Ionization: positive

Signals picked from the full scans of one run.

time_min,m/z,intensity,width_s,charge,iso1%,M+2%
17.33,631.579,7.3e1,6,-,-,-
17.33,547.498,6.7e1,6,-,-,-
17.33,338.340,5.2e1,5,-,-,-
17.34,509.487,5.6e1,3,-,-,-
17.34,728.690,5.1e1,3,-,-,-
17.34,763.514,4.1e1,7,-,-,-
17.35,591.546,8.2e1,7,-,-,-
17.35,413.268,6.7e1,7,-,-,-
17.35,1074.736,2.9e1,3,-,-,-
17.36,537.517,8.2e1,4,-,-,-
17.36,655.620,4.0e1,5,-,-,-
17.36,736.767,3.8e1,3,-,-,-
17.38,551.521,8.3e1,6,-,-,-
17.38,693.715,4.9e1,5,-,-,-
17.38,613.633,3.8e1,5,-,-,-
17.39,694.673,6.0e1,7,-,-,-
17.39,129.992,5.5e1,11,-,-,-
17.39,719.727,3.9e1,4,-,-,-
17.39,490.433,3.7e1,3,-,-,-
17.39,586.531,8.6e1,5,-,-,-
17.39,530.826,3.5e1,6,-,-,-
17.39,456.450,2.2e1,3,-,-,-
17.40,504.462,5.4e1,3,-,-,-
17.40,729.690,3.4e1,4,-,-,-
17.41,629.551,5.4e1,4,-,-,-
17.42,906.818,6.4e1,5,-,-,-
17.43,523.507,6.7e1,4,-,-,-
17.43,500.503,4.7e1,6,-,-,-
17.43,103.956,2.5e1,6,-,-,-
17.44,792.558,6.0e1,3,-,-,-
17.44,605.888,5.1e1,5,-,-,-
17.44,544.520,4.2e1,4,-,-,-
17.45,667.694,4.7e1,6,-,-,-
17.46,497.469,4.3e1,5,-,-,-
17.47,617.607,5.9e1,5,-,-,-
17.49,745.751,2.5e1,5,-,-,-
17.49,149.931,1.9e1,5,-,-,-
17.50,520.490,8.8e1,3,-,-,-
17.50,615.562,7.0e1,9,-,-,-
17.50,443.340,6.2e1,5,-,-,-
17.50,719.708,3.2e1,3,-,-,-
17.50,498.550,3.1e1,4,-,-,-
17.50,762.784,3.3e1,5,-,-,-
17.51,572.510,6.5e1,5,-,-,-
17.52,129.991,5.7e1,10,-,-,-
17.52,653.699,4.5e1,7,-,-,-
17.52,466.445,4.3e1,6,-,-,-
17.52,493.448,4.2e1,6,-,-,-
17.53,532.478,8.1e1,8,-,-,-
17.53,558.504,7.3e1,10,-,-,-
17.53,573.515,6.7e1,5,-,-,-
17.53,146.985,5.4e1,6,-,-,-
17.53,732.715,4.4e1,11,-,-,-
17.53,499.921,1.9e1,4,-,-,-
17.53,501.513,1.6e1,4,-,-,-
17.54,535.478,6.5e1,3,-,-,-
17.55,656.613,8.8e1,9,-,-,-
17.55,661.625,8.5e1,6,-,-,-
17.55,561.519,7.7e1,4,-,-,-
17.55,544.489,5.9e1,5,-,-,-
17.55,701.626,5.0e1,4,-,-,-
17.55,543.435,2.8e1,4,-,-,-
17.56,503.430,2.3e1,4,-,-,-
17.58,686.660,8.5e1,5,-,-,-
17.58,492.446,4.6e1,4,-,-,-
17.60,144.985,8.4e1,13,-,-,-
17.60,532.490,6.1e1,3,-,-,-
17.60,730.811,3.1e1,4,-,-,-
17.61,539.536,6.4e1,5,-,-,-
17.62,538.518,8.1e1,3,-,-,-
17.62,629.584,4.5e1,4,-,-,-
17.64,700.675,5.9e1,4,-,-,-
17.66,938.780,6.2e1,5,-,-,-
17.66,537.911,7.9e1,8,-,-,-
17.66,945.828,7.3e1,7,-,-,-
17.66,406.326,3.7e1,3,-,-,-
17.67,1518.639,7.6e1,5,-,-,-
17.68,666.662,7.0e1,6,-,-,-
17.68,628.588,6.9e1,7,-,-,-
17.68,567.870,4.0e1,6,-,-,-
17.69,678.666,8.5e1,4,-,-,-
17.69,672.626,7.7e1,3,-,-,-
17.69,771.850,5.6e1,4,-,-,-
17.69,523.501,5.4e1,5,-,-,-
17.70,562.515,8.0e1,3,-,-,-
17.70,684.641,5.4e1,3,-,-,-
17.70,527.550,3.8e1,4,-,-,-
17.71,666.774,6.6e1,5,-,-,-
17.71,703.867,6.6e1,5,-,-,-
17.72,1111.820,5.7e1,4,-,-,-
17.72,573.520,5.0e1,6,-,-,-
17.72,548.511,8.5e1,3,-,-,-
17.72,617.565,6.9e1,5,-,-,-
17.72,546.484,6.7e1,5,-,-,-
17.72,591.557,6.6e1,4,-,-,-
17.72,720.698,3.9e1,4,-,-,-
17.72,1330.692,3.1e1,4,-,-,-
17.73,639.642,6.5e1,7,-,-,-
17.73,1008.823,5.3e1,5,-,-,-
17.74,492.436,3.0e1,5,-,-,-
17.76,496.478,7.7e1,6,-,-,-
17.77,521.467,5.8e1,3,-,-,-
17.77,577.539,8.8e1,3,-,-,-
17.77,603.556,7.3e1,5,-,-,-
17.79,567.563,8.4e1,4,-,-,-
17.79,651.647,7.2e1,4,-,-,-
17.81,719.679,2.9e1,3,-,-,-
17.82,194.980,8.8e1,2,-,-,-
17.86,256.888,4.7e1,5,-,-,-
17.87,363.804,6.1e1,6,-,-,-
17.87,109.025,5.2e1,9,-,-,-
17.87,125.965,3.1e1,3,-,-,-
17.89,126.971,3.1e1,6,-,-,-
17.90,170.973,5.2e1,2,-,-,-
17.90,160.968,2.1e1,3,-,-,-
17.90,130.011,1.7e1,5,-,-,-
17.90,400.791,1.4e1,5,-,-,-
17.91,144.987,6.5e1,3,-,-,-
17.92,148.475,3.5e1,6,-,-,-
17.92,425.769,3.2e1,4,-,-,-
17.92,136.474,2.6e1,4,-,-,-
17.93,114.969,4.4e1,8,-,-,-
17.94,569.720,1.6e1,3,-,-,-
17.95,112.014,7.2e1,5,-,-,-
17.95,187.952,2.2e1,4,-,-,-
17.96,173.954,6.4e1,6,-,-,-
17.96,578.740,5.4e1,5,-,-,-
17.96,351.874,4.3e1,5,-,-,-
17.96,576.696,2.2e1,4,-,-,-
17.97,379.859,4.2e1,6,-,-,-
17.98,305.873,3.8e1,8,-,-,-
17.98,251.945,2.2e1,5,-,-,-
17.98,249.890,2.2e1,3,-,-,-
17.99,133.976,2.7e1,3,-,-,-
17.99,535.748,2.3e1,3,-,-,-
17.99,455.775,6.0e1,5,-,-,-
17.99,111.962,2.3e1,5,-,-,-
17.99,152.999,2.2e1,6,-,-,-
18.00,110.521,6.3e1,5,-,-,-
18.00,131.936,1.8e1,7,-,-,-
18.00,403.816,1.8e1,5,-,-,-
18.01,114.972,4.4e1,5,-,-,-
18.02,517.282,1.2e1,4,-,-,-
18.03,172.974,3.1e1,3,-,-,-
18.03,153.964,1.9e1,6,-,-,-
18.03,601.658,1.0e1,4,-,-,-
18.04,258.885,7.4e1,2,1,25,-
18.04,261.910,5.3e1,3,-,-,-
18.04,144.982,3.4e1,5,-,-,-
18.05,142.967,8.4e1,5,-,-,-
18.05,607.675,2.2e1,5,-,-,-
18.06,159.973,7.0e1,5,-,-,-
18.06,117.942,1.9e1,7,-,-,-
18.06,111.518,1.3e1,4,-,-,-
18.08,171.995,5.5e1,4,-,-,-
18.09,133.963,1.3e1,5,-,-,-
18.09,164.456,1.1e1,4,-,-,-
18.09,176.976,1.0e1,5,-,-,-
18.10,129.041,1.1e1,6,-,-,-
18.10,405.817,1.1e1,5,-,-,-
18.11,131.969,2.1e1,5,-,-,-
18.12,139.968,7.3e1,4,-,-,-
18.12,303.886,3.1e1,5,-,-,-
18.13,199.997,2.1e1,3,-,-,-
18.14,305.854,2.3e1,4,-,-,-
18.15,114.969,3.3e1,4,-,-,-
18.16,159.968,5.9e1,4,-,-,-
18.16,235.952,1.8e1,5,-,-,-
18.16,109.029,6.1e0,4,-,-,-
18.20,300.881,1.4e1,5,-,-,-
18.21,112.959,1.4e1,8,-,-,-
18.21,101.044,1.3e1,7,-,-,-
18.22,310.845,3.3e1,5,-,-,-
18.22,102.016,7.1e0,3,-,-,-
18.23,516.716,4.1e0,5,-,-,-
18.24,308.879,1.1e1,4,-,-,-
18.24,341.846,4.1e0,4,-,-,-
18.25,171.996,4.3e1,5,-,-,-
18.25,129.038,8.4e0,4,-,-,-
18.25,125.957,5.1e0,4,-,-,-
18.26,139.967,6.5e1,8,-,-,-
18.27,142.966,6.6e1,11,-,-,-
18.27,145.935,2.7e1,6,-,-,-
18.27,114.966,2.0e1,5,-,-,-
18.27,195.928,1.2e1,4,-,-,-
18.27,130.004,7.3e0,5,-,-,-
18.27,147.961,1.5e1,5,-,-,-
18.28,143.960,4.7e1,6,-,-,-
18.28,139.024,1.8e1,10,-,-,-
18.28,191.928,1.1e1,6,-,-,-
18.29,313.919,5.1e0,4,-,-,-
18.30,415.762,1.4e1,6,-,-,-
18.31,223.941,4.5e0,4,-,-,-
18.32,146.934,1.5e1,3,-,-,-
18.32,173.982,3.0e0,4,-,-,-
18.33,153.958,1.3e1,6,-,-,-
18.34,193.927,8.6e1,3,-,-,-
18.34,128.955,3.3e1,3,-,-,-
18.34,101.043,6.4e0,4,-,-,-
18.34,107.958,5.1e0,5,-,-,-
18.35,252.981,4.1e0,4,-,-,-
18.36,185.980,1.3e1,5,-,-,-
18.36,472.832,4.1e0,5,-,-,-
18.37,143.349,3.0e0,6,-,-,-
18.38,338.848,5.9e1,5,-,-,-
18.38,263.875,2.3e1,7,-,-,-
18.38,110.523,8.1e0,3,-,-,-
18.38,147.055,6.1e0,4,-,-,-
18.39,305.858,1.4e1,4,-,-,-
18.39,131.926,1.0e1,6,-,-,-
18.40,110.016,2.8e1,5,-,-,-
18.40,415.727,8.1e0,4,-,-,-
18.40,124.965,5.1e0,3,-,-,-
18.41,161.962,6.1e0,6,-,-,-
18.42,139.971,5.2e1,5,-,-,-
18.42,112.011,1.3e1,5,-,-,-
18.42,111.983,1.1e1,6,-,-,-
18.43,143.962,5.2e1,10,-,-,-
18.44,101.009,5.1e0,4,-,-,-
18.46,165.966,6.1e0,4,-,-,-
18.48,149.946,1.3e1,5,-,-,-
18.48,107.955,1.3e1,5,-,-,-
18.48,140.956,1.1e1,4,-,-,-
18.49,142.967,5.8e1,7,-,-,-
18.49,103.964,4.1e0,6,-,-,-
18.50,100.517,1.0e1,4,-,-,-
18.51,159.972,4.8e1,3,-,-,-
18.52,159.967,3.6e1,7,-,-,-
18.54,140.987,2.2e1,6,-,-,-
18.54,314.857,3.0e0,3,-,-,-
18.54,131.968,9.5e0,5,-,-,-
18.55,193.928,5.1e1,7,-,-,-
18.55,163.946,1.3e1,4,-,-,-
18.56,304.877,1.3e1,5,-,-,-
18.56,102.013,7.1e0,8,-,-,-
18.57,210.927,3.0e1,5,-,-,-
18.57,100.923,5.1e0,5,-,-,-
18.59,113.968,8.2e1,6,-,-,-
18.59,117.937,2.2e1,4,-,-,-
18.59,114.980,1.2e1,5,-,-,-
18.60,107.952,1.1e1,5,-,-,-
18.60,111.979,8.1e0,5,-,-,-
18.60,302.876,6.1e0,4,-,-,-
18.61,143.960,4.7e1,7,-,-,-
18.62,110.017,4.1e0,5,-,-,-
18.64,259.883,1.0e1,3,-,-,-
18.66,140.958,9.1e0,6,-,-,-
18.67,258.878,2.2e1,8,-,-,-
18.67,505.739,3.0e0,6,-,-,-
18.68,327.834,3.0e0,4,-,-,-
18.73,101.048,1.2e1,4,-,-,-
18.74,159.965,2.7e1,6,-,-,-
18.74,163.939,2.0e1,7,-,-,-
18.74,312.831,3.0e0,5,-,-,-
18.75,118.944,5.6e1,15,-,-,-
18.75,241.906,1.0e1,4,-,-,-
18.76,187.964,8.1e0,4,-,-,-
18.76,171.992,6.1e0,6,-,-,-
18.76,303.927,4.1e0,4,-,-,-
18.77,128.956,2.8e1,12,-,-,-
18.77,157.035,1.0e1,4,-,-,-
18.78,142.958,2.7e1,4,-,-,-
18.78,298.837,3.0e0,4,-,-,-
18.79,299.892,4.4e0,5,-,-,-
18.81,128.950,2.3e1,4,-,-,-
18.81,408.804,1.1e1,6,-,-,-
18.82,113.967,4.9e1,14,-,-,-
18.82,145.933,3.9e1,5,-,-,-
18.82,193.922,3.4e1,7,-,-,-
18.82,101.047,9.1e0,10,-,-,-
18.82,111.972,5.0e0,5,-,-,-
18.84,118.945,6.5e1,7,-,-,-
18.84,112.950,4.1e0,5,-,-,-
18.84,388.838,3.0e0,6,-,-,-
18.85,111.034,2.2e1,5,-,-,-
18.86,412.754,7.1e0,3,-,-,-
18.87,102.091,4.1e0,5,-,-,-
18.87,146.944,2.9e1,5,-,-,-
18.88,102.013,4.8e0,6,-,-,-
18.88,126.980,3.0e0,4,-,-,-
18.89,184.980,2.4e1,4,-,-,-
18.89,345.831,3.0e0,6,-,-,-
18.90,186.962,5.7e1,5,-,-,-
18.91,157.956,2.0e0,6,-,-,-
18.92,164.940,8.4e0,3,-,-,-
18.92,297.069,7.1e0,4,-,-,-
18.92,211.930,3.0e0,5,-,-,-
18.92,111.959,2.0e0,5,-,-,-
18.92,124.968,3.0e0,5,-,-,-
18.93,143.963,5.1e1,5,-,-,-
18.93,106.990,6.7e0,7,-,-,-
18.95,130.970,6.4e1,5,-,-,-
18.95,413.780,3.0e0,5,-,-,-
18.96,145.952,2.2e1,4,-,-,-
18.96,100.926,6.9e0,3,-,-,-
18.96,136.953,6.1e0,4,-,-,-
18.96,157.031,6.1e0,5,-,-,-
18.96,363.812,5.1e0,4,-,-,-
18.96,402.786,3.0e0,2,-,-,-
18.98,118.947,6.8e1,8,-,-,-
18.98,152.975,4.1e0,6,-,-,-
18.99,107.959,2.1e1,7,-,-,-
19.00,170.897,7.1e0,3,-,-,-
19.01,130.975,5.7e1,4,-,-,-
19.01,102.013,8.1e0,4,-,-,-
19.01,129.954,6.1e0,4,-,-,-
19.01,131.958,5.2e0,6,-,-,-
19.01,289.887,3.0e0,4,-,-,-
19.01,406.820,3.0e0,2,-,-,-
19.01,125.966,3.0e0,9,-,-,-
19.01,172.975,3.0e0,3,-,-,-
19.01,137.997,2.0e0,4,-,-,-
19.02,163.941,2.3e1,5,-,-,-
19.03,111.036,1.9e1,6,-,-,-
19.04,139.963,2.2e1,3,-,-,-
19.04,101.040,7.1e0,3,-,-,-
19.04,185.984,4.1e0,5,-,-,-
19.04,128.039,4.1e0,4,-,-,-
19.04,105.956,2.0e0,3,-,-,-
19.05,130.971,5.3e1,9,-,-,-
19.05,119.054,8.4e0,2,-,-,-
19.05,112.961,3.0e0,4,-,-,-
19.05,313.940,2.0e0,5,-,-,-
19.06,129.036,1.3e1,9,-,-,-
19.06,114.968,1.3e1,5,-,-,-
19.07,142.994,7.1e0,4,-,-,-
19.07,125.966,3.0e0,9,-,-,-
19.08,165.065,4.1e0,4,-,-,-
19.09,113.968,2.9e1,4,-,-,-
19.10,163.941,2.2e1,4,-,-,-
19.10,160.977,5.4e0,6,-,-,-
19.10,492.694,2.0e0,7,-,-,-
19.11,170.900,4.1e0,8,-,-,-
19.12,102.016,5.1e0,5,-,-,-
19.14,263.886,1.0e1,6,-,-,-
19.14,131.930,5.1e0,4,-,-,-
19.14,130.009,4.5e0,5,-,-,-
19.14,116.936,3.8e0,5,-,-,-
19.14,135.948,5.8e1,19,-,-,-
19.14,391.294,4.1e0,5,-,-,-
19.15,242.887,6.1e0,3,-,-,-
19.16,143.963,5.0e1,11,-,-,-
19.16,184.981,2.2e1,3,-,-,-
19.17,142.965,2.5e1,5,-,-,-
19.17,152.968,6.1e0,6,-,-,-
19.17,119.059,5.1e0,4,-,-,-
19.17,303.094,4.1e0,4,-,-,-
19.17,270.882,3.0e0,6,-,-,-
19.18,116.963,1.1e1,5,-,-,-
19.18,106.999,1.0e1,4,-,-,-
19.18,149.940,9.6e0,3,-,-,-
19.18,287.891,7.1e0,5,-,-,-
19.19,117.938,2.4e1,3,-,-,-
19.19,128.944,1.4e1,3,-,-,-
19.20,171.153,3.0e0,6,-,-,-
19.21,161.954,3.0e0,6,-,-,-
19.22,107.953,2.4e1,8,-,-,-
19.22,101.043,1.1e1,8,-,-,-
19.22,139.014,8.1e0,4,-,-,-
19.22,206.927,3.0e0,6,-,-,-
19.23,163.949,3.1e1,5,-,-,-
19.25,490.730,4.1e0,4,-,-,-
19.25,117.941,2.4e1,3,-,-,-
19.25,154.968,1.9e1,5,-,-,-
19.26,170.900,5.4e0,9,-,-,-
19.26,131.982,5.1e0,5,-,-,-
19.26,313.056,4.1e0,4,-,-,-
19.27,118.944,5.1e1,5,-,-,-
19.28,184.988,1.5e1,4,-,-,-
19.28,151.958,1.4e1,3,-,-,-
19.28,106.991,8.1e0,8,-,-,-
19.30,157.033,1.2e1,4,-,-,-
19.30,303.885,8.1e0,4,-,-,-
19.30,287.839,5.1e0,5,-,-,-
19.31,406.758,5.1e0,6,-,-,-
19.31,140.959,7.7e0,4,-,-,-
19.32,146.943,3.1e1,6,-,-,-
19.32,154.958,9.4e0,3,-,-,-
19.32,110.972,2.0e0,5,-,-,-
19.33,328.840,3.6e0,2,-,-,-
19.33,465.831,2.0e0,4,-,-,-
19.34,241.879,1.5e1,4,-,-,-
19.34,147.950,4.5e0,4,-,-,-
19.35,149.958,3.0e1,5,-,-,-
19.35,116.950,7.1e0,3,-,-,-
19.36,146.933,2.6e1,2,-,-,-
19.36,126.951,6.4e0,5,-,-,-
19.36,1313.664,2.0e0,4,-,-,-
19.37,146.959,1.5e1,5,-,-,-
19.37,160.962,5.5e0,3,-,-,-
19.38,107.966,1.6e1,5,-,-,-
19.38,419.818,2.0e0,4,-,-,-
19.39,145.931,3.0e1,3,-,-,-
19.39,114.970,1.0e1,4,-,-,-
19.40,115.001,4.4e0,5,-,-,-
19.40,447.748,3.0e0,3,-,-,-
19.41,102.081,2.0e0,4,-,-,-
19.42,194.938,3.1e0,5,-,-,-
19.42,186.957,4.2e1,3,-,-,-
19.43,158.011,9.1e0,3,-,-,-
19.46,143.961,3.9e1,3,-,-,-
19.47,250.860,2.0e0,4,-,-,-
